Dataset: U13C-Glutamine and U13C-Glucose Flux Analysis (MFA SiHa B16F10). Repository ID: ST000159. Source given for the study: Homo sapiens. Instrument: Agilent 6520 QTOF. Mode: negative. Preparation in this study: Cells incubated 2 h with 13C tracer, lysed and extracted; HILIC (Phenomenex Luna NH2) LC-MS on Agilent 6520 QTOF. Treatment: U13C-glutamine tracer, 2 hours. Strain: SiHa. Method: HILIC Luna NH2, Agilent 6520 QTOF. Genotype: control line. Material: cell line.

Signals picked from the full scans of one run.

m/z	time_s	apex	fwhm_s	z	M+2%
115.073	355	1.1e3	21	-	-
764.543	356	1.4e3	38	-	-
546.127	356	1.2e3	20	-	-
272.100	356	1.1e3	43	-	-
290.078	356	1.1e3	19	-	-
662.228	357	2.0e3	72	-	-
698.511	357	1.2e3	58	-	-
220.117	358	1.1e3	61	-	-
546.132	358	1.1e3	9	-	-
285.044	359	1.2e3	10	-	-
599.232	360	1.2e3	24	-	-
982.999	361	2.3e3	236	-	-
802.592	361	2.1e3	51	-	-
852.606	361	2.0e3	42	1	-
129.089	361	1.1e3	49	-	-
131.085	362	1.1e3	11	-	-
334.144	363	1.2e3	10	-	-
372.108	363	1.1e3	14	-	-
310.130	364	1.5e3	7	-	-
869.607	364	1.0e3	18	-	-
777.580	365	2.1e3	44	-	-
292.074	365	1.7e3	40	-	-
854.596	365	1.2e3	35	-	-
212.078	365	1.0e3	34	-	-
828.582	366	1.1e3	70	1	-
830.590	367	2.4e3	41	1	54
663.232	367	1.2e3	62	-	-
546.132	367	1.2e3	8	-	-
468.153	368	1.9e3	61	-	-
336.901	368	1.0e3	9	-	-
171.101	369	2.3e3	18	-	-
171.133	369	1.4e3	17	-	-
421.180	369	1.3e3	8	-	-
146.081	370	1.3e3	27	-	-
173.091	371	1.4e3	5	-	-
285.044	371	1.1e3	10	-	-
291.098	371	1.1e3	30	-	-
125.017	371	1.0e3	17	-	-
868.603	372	1.9e3	57	-	-
392.290	372	1.2e3	67	-	-
354.853	372	1.1e3	35	-	-
211.078	373	1.7e3	13	-	-
182.052	373	1.1e3	18	-	-
176.982	373	1.0e3	18	-	-
844.581	374	1.4e3	16	-	-
328.114	375	1.9e3	11	-	-
177.044	375	1.2e3	11	-	-
803.593	375	1.1e3	55	-	-
958.974	375	1.0e3	60	-	-
599.314	376	2.6e3	24	-	-
366.113	378	1.2e3	9	-	-
869.610	378	1.1e3	38	-	-
310.123	379	1.1e3	26	-	-
284.267	380	1.3e3	71	-	-
398.121	381	1.3e3	11	-	-
150.933	381	1.0e3	7	-	-
282.037	382	1.2e3	22	-	-
373.061	382	1.1e3	13	-	-
272.104	382	1.1e3	9	-	-
176.983	382	1.1e3	26	-	-
232.923	383	2.1e3	93	-	-
361.005	383	1.5e3	54	-	-
377.085	384	1.5e3	36	-	-
174.955	385	2.0e3	107	-	-
285.044	385	1.4e3	38	-	-
258.921	386	1.3e3	55	-	-
204.082	386	1.0e3	26	-	-
168.051	386	1.0e3	7	-	-
724.526	387	1.6e3	31	-	-
319.101	387	1.5e3	29	-	-
597.303	388	2.2e3	83	-	-
443.132	388	2.1e3	36	-	-
173.093	388	1.8e3	29	-	-
1041.041	388	1.5e3	204	-	-
274.056	388	1.1e3	19	-	-
442.134	389	1.7e3	66	-	-
353.082	389	1.3e3	39	-	-
194.939	389	1.2e3	51	-	-
242.171	390	2.2e3	40	-	-
428.110	390	2.0e3	38	-	-
249.032	390	1.9e3	15	-	-
373.066	390	1.2e3	13	-	-
179.175	390	1.0e3	25	-	-
171.135	392	1.3e3	4	-	-
173.956	393	2.2e3	127	-	-
274.053	393	1.0e3	33	-	-
367.110	394	1.9e3	19	-	-
398.117	394	1.6e3	38	-	-
346.143	394	1.1e3	6	-	-
135.033	394	1.1e3	20	-	-
225.078	394	1.0e3	12	-	-
197.021	395	2.6e3	75	-	-
432.146	395	2.2e3	68	1	-
795.559	395	1.8e3	34	-	-
218.026	395	1.4e3	7	-	-
635.208	395	1.4e3	70	1	-
328.114	395	1.3e3	17	-	-
216.039	395	1.0e3	12	-	-
430.061	396	2.2e3	68	-	-
263.025	396	1.1e3	6	-	-
372.061	397	2.6e3	10	-	-
241.071	397	1.3e3	18	-	-
212.074	397	1.2e3	22	-	-
199.169	397	1.1e3	132	-	-
367.239	397	1.0e3	9	-	-
157.087	398	1.4e3	8	-	-
319.103	399	1.3e3	19	-	-
171.099	400	1.7e3	14	-	-
344.130	400	1.0e3	10	-	-
157.120	401	2.1e3	14	-	-
389.307	401	1.3e3	111	-	-
156.945	401	1.2e3	65	-	-
253.016	402	1.3e3	18	-	-
221.053	402	1.1e3	15	-	-
289.059	403	2.4e3	95	-	-
165.068	403	1.2e3	6	-	-
673.481	403	1.0e3	43	-	-
699.498	404	1.3e3	62	-	-
174.059	405	1.9e3	88	-	-
367.242	405	1.4e3	22	-	-
194.937	405	1.2e3	34	-	-
116.962	405	1.1e3	41	-	-
346.140	405	1.1e3	12	-	-
155.946	406	1.5e3	116	-	-
247.041	407	3.4e3	79	-	-
292.073	408	2.2e3	62	-	-
291.096	408	1.4e3	14	-	-
1041.040	408	1.3e3	165	-	-
352.855	408	1.2e3	100	-	-
372.065	409	3.1e3	40	-	-
243.082	409	2.4e3	91	-	-
600.505	409	1.2e3	42	-	-
353.134	409	1.1e3	11	-	-
854.561	409	1.0e3	39	-	-
227.200	410	2.0e3	175	-	-
212.078	410	1.2e3	5	-	-
439.174	410	1.2e3	12	-	-
374.060	410	1.0e3	33	-	-
439.172	411	1.1e3	13	-	-
599.232	414	3.0e3	58	-	-
599.501	414	2.9e3	39	-	-
173.093	414	1.9e3	55	-	-
336.898	414	1.2e3	79	-	-
537.508	414	1.1e3	9	-	-
157.120	415	2.0e3	91	-	-
459.151	415	1.8e3	40	-	-
694.272	415	1.6e3	32	-	-
292.890	415	1.3e3	104	-	-
202.103	415	1.2e3	22	-	-
186.973	415	1.0e3	71	-	-
601.505	415	9.9e2	29	-	-
211.077	416	3.2e3	84	-	-
258.920	416	1.5e3	65	-	-
325.033	416	1.2e3	64	-	-
274.051	416	1.0e3	13	-	-
361.136	417	2.2e3	48	-	-
432.148	417	1.8e3	16	-	-
443.127	417	1.7e3	12	-	-
717.528	418	2.2e3	46	-	-
286.097	418	1.1e3	28	-	-
575.484	419	1.8e3	40	-	-
600.233	419	1.5e3	60	-	-
407.155	420	2.0e3	66	-	-
382.110	420	1.1e3	14	-	-
129.087	420	1.0e3	10	-	-
421.080	421	1.2e3	25	-	-
822.582	422	1.6e3	40	-	-
281.248	422	1.2e3	77	-	-
939.644	423	3.4e3	51	1	26
93.034	423	1.8e3	69	-	-
640.224	423	1.5e3	41	1	-
171.135	423	1.5e3	80	-	-
432.144	423	1.3e3	23	-	-
439.178	423	1.3e3	13	-	-
465.169	424	3.1e3	86	-	-
235.180	424	2.4e3	52	-	-
576.488	424	1.5e3	35	-	-
115.075	424	1.3e3	29	-	-
359.120	424	1.1e3	8	-	-
536.503	426	3.4e3	32	1	26
361.132	426	1.7e3	11	-	-
177.041	426	1.5e3	21	-	-
116.964	426	1.2e3	5	-	-
399.096	427	3.5e3	66	-	-
832.513	427	2.6e3	28	1	-
847.604	427	2.2e3	67	1	-
596.525	427	2.2e3	34	-	-
443.131	427	1.5e3	43	1	-
296.000	427	1.4e3	62	-	-
136.936	428	3.5e3	119	-	-
280.025	428	1.8e3	56	-	-
212.077	429	1.5e3	39	-	-
389.304	429	1.4e3	12	-	-
744.547	430	2.0e3	62	-	-
388.815	430	1.6e3	87	-	-
806.506	430	1.2e3	20	1	-
354.853	430	1.1e3	51	-	-
767.541	431	2.5e3	42	-	-
331.265	431	1.9e3	129	-	-
275.104	431	1.8e3	83	-	-
359.115	431	1.4e3	23	-	-
725.523	431	1.3e3	54	-	-
249.030	432	1.7e3	11	-	-
291.098	432	1.7e3	56	-	-
276.054	432	1.7e3	23	-	-
466.159	432	1.0e3	6	-	-
382.114	433	1.3e3	67	-	-
421.076	434	1.3e3	24	-	-
218.022	435	2.7e3	70	-	-
724.526	437	1.9e3	56	-	-
966.661	437	1.1e3	62	-	-
392.289	437	1.1e3	77	-	-
242.174	438	3.7e3	22	1	-
822.571	438	1.1e3	11	-	-
116.961	439	1.1e3	23	-	-
156.945	440	1.2e3	21	-	-
193.054	441	3.1e3	257	-	-
262.068	441	2.7e3	75	-	-
354.033	441	2.1e3	65	-	-
514.285	441	1.3e3	9	-	-
272.101	441	1.3e3	42	-	-
261.063	441	9.9e2	40	-	-
236.092	442	1.3e3	19	-	-
352.090	443	1.6e3	17	-	-
393.141	443	1.5e3	79	-	-
372.150	443	1.1e3	12	-	-
260.067	443	1.1e3	15	-	-
209.069	443	1.0e3	21	-	-
389.308	443	1.0e3	16	-	-
435.087	444	1.8e3	5	-	-
479.173	444	1.3e3	55	-	-
782.494	445	1.4e3	22	-	-
466.161	445	1.0e3	11	-	-
160.042	446	2.7e3	20	-	-
276.052	446	1.4e3	9	-	-
883.584	447	1.8e3	74	-	-
328.065	447	1.1e3	16	-	-
117.059	447	1.0e3	7	-	-
202.103	448	2.9e3	21	-	-
193.057	448	2.9e3	8	-	-
284.265	448	1.4e3	28	-	-
449.307	448	1.3e3	28	-	-
584.166	448	1.2e3	34	-	-
616.429	449	2.1e3	32	1	107
965.660	450	1.9e3	57	-	-
321.108	450	1.8e3	13	-	-
157.085	451	1.6e3	87	-	-
249.021	453	2.7e3	11	-	-
117.057	453	1.5e3	12	-	-
389.306	453	1.4e3	28	-	-
258.918	453	1.4e3	7	-	-
619.432	453	1.1e3	28	-	-
290.987	453	1.1e3	8	-	-
265.045	454	1.1e3	9	-	-
785.516	455	2.8e3	22	-	-
158.081	456	1.8e3	21	-	-
884.589	456	1.1e3	64	-	-
153.066	456	1.1e3	39	-	-
260.978	457	1.3e3	23	-	-
565.058	457	1.0e3	17	-	-
487.079	458	3.2e3	19	1	-
331.125	458	1.4e3	18	-	-
528.230	458	1.2e3	16	-	-
391.036	458	1.2e3	15	-	-
389.036	458	1.0e3	17	-	-
485.080	459	2.7e3	22	-	-
286.100	459	1.7e3	49	-	-
375.152	459	1.6e3	30	-	-
352.096	459	1.0e3	5	-	-
78.918	460	2.6e3	17	-	-
258.978	460	1.4e3	24	-	-
80.916	461	2.4e3	19	-	-
292.985	461	1.2e3	23	-	-
280.024	461	1.1e3	23	-	-
388.816	461	1.0e3	17	-	-
173.094	462	1.7e3	19	-	-
290.991	462	1.3e3	19	-	-
681.155	462	1.1e3	19	-	-
486.083	462	1.0e3	17	-	-
164.065	463	1.9e3	18	-	-
277.079	463	1.4e3	32	-	-
337.078	463	1.1e3	31	-	-
773.520	464	1.2e3	25	-	-
718.504	465	1.4e3	19	-	-
384.122	465	1.3e3	22	-	-
328.060	465	1.3e3	10	-	-
121.028	467	2.7e3	21	-	-
746.507	468	2.2e3	33	1	29
372.151	468	1.1e3	39	-	-
343.036	469	3.2e3	43	-	-
321.105	469	3.1e3	38	-	-
497.202	469	2.5e3	49	-	-
171.000	469	1.4e3	20	-	-
298.112	469	1.2e3	14	-	-
274.052	469	1.1e3	8	-	-
824.541	469	1.1e3	35	-	-
798.526	469	1.0e3	27	-	-
193.052	470	2.8e3	59	-	-
772.516	470	2.1e3	31	-	-
192.061	470	1.9e3	18	-	-
839.562	470	1.8e3	33	-	-
291.110	470	1.7e3	13	-	-
220.063	470	1.5e3	28	-	-
148.054	470	1.3e3	9	-	-
177.039	471	1.7e3	46	-	-
280.119	471	1.3e3	22	-	-
361.138	471	1.3e3	27	-	-
384.127	471	1.1e3	15	-	-
419.955	471	1.1e3	15	-	-
267.076	471	1.0e3	15	-	-
465.169	473	1.8e3	5	-	-
438.169	473	1.1e3	11	-	-
498.208	473	1.1e3	35	-	-
127.051	473	1.0e3	8	-	-
191.052	473	1.0e3	24	-	-
276.052	474	1.5e3	20	-	-
701.530	474	1.4e3	11	1	-
369.105	475	1.7e3	25	-	-
215.038	475	1.7e3	8	-	-
187.106	475	1.4e3	43	-	-
260.069	476	2.4e3	39	-	-
147.063	476	2.4e3	26	-	-
246.133	476	1.8e3	27	-	-
467.211	476	1.4e3	14	-	-
734.495	477	2.9e3	36	1	-
330.124	477	2.4e3	19	-	-
289.056	477	1.6e3	31	-	-
800.544	477	1.6e3	45	1	-
775.538	477	1.2e3	11	-	-
235.178	477	1.2e3	39	-	-
134.059	478	3.2e3	28	-	-
231.132	479	2.0e3	27	-	-
434.124	479	1.7e3	24	-	-
375.151	479	1.5e3	21	-	-
158.081	479	1.0e3	14	-	-
465.159	480	1.4e3	7	-	-
408.168	480	1.2e3	32	-	-
177.039	481	1.5e3	28	-	-
331.127	481	1.2e3	11	-	-
153.064	481	1.2e3	22	-	-
909.607	482	1.7e3	65	-	-
241.118	483	1.7e3	21	-	-
247.084	483	1.4e3	5	-	-
232.078	483	1.2e3	10	-	-
168.073	483	1.0e3	38	-	-
775.532	484	1.8e3	44	-	-
272.100	484	1.1e3	18	-	-
217.114	485	1.0e3	21	-	-
286.126	486	1.8e3	7	-	-
164.065	486	1.0e3	6	-	-
275.102	486	1.0e3	7	-	-
499.048	487	2.5e3	21	1	-
265.046	487	2.1e3	45	-	-
417.998	487	1.5e3	25	-	-
79.956	487	1.4e3	31	-	-
700.525	488	3.1e3	57	-	-
521.033	488	1.8e3	18	-	-
288.972	488	1.0e3	18	-	-
391.287	489	3.4e3	157	-	-
465.159	489	1.3e3	7	-	-
352.120	489	1.2e3	26	-	-
330.128	490	3.2e3	31	-	-
362.147	490	1.9e3	37	-	-
172.059	491	3.4e3	29	-	-
385.084	491	3.0e3	39	-	-
628.175	491	1.5e3	42	-	-
444.078	491	1.2e3	6	-	-
251.020	491	1.0e3	7	-	-
407.175	492	2.6e3	40	-	-
260.071	492	2.4e3	17	-	-
128.035	493	1.6e3	22	-	-
434.128	493	1.2e3	14	-	-
231.134	493	1.2e3	5	-	-
202.050	493	1.1e3	13	-	-
774.529	494	3.5e3	53	-	-
705.990	494	2.4e3	123	-	-
411.157	494	1.1e3	17	-	-
131.077	495	1.4e3	41	-	-
259.093	495	1.4e3	12	-	-
298.104	495	1.2e3	10	-	-
470.143	495	1.1e3	22	-	-
286.132	496	2.7e3	20	1	-
232.080	496	1.7e3	26	-	-
776.560	496	1.4e3	49	-	-
284.266	496	1.4e3	65	-	-
273.001	496	1.3e3	8	-	-
261.065	496	1.1e3	14	-	-
152.080	497	2.3e3	25	-	-
217.116	497	1.2e3	27	-	-
307.092	498	2.2e3	22	-	-
324.042	498	1.5e3	45	-	-
909.637	498	1.5e3	10	-	-
331.122	498	1.1e3	16	-	-
339.119	499	3.7e3	22	-	-
318.128	499	2.5e3	25	-	-
307.089	499	1.9e3	9	-	-
164.069	499	1.0e3	21	-	-
281.082	500	1.1e3	8	-	-
217.031	501	1.6e3	6	-	-
654.247	501	1.1e3	22	-	-
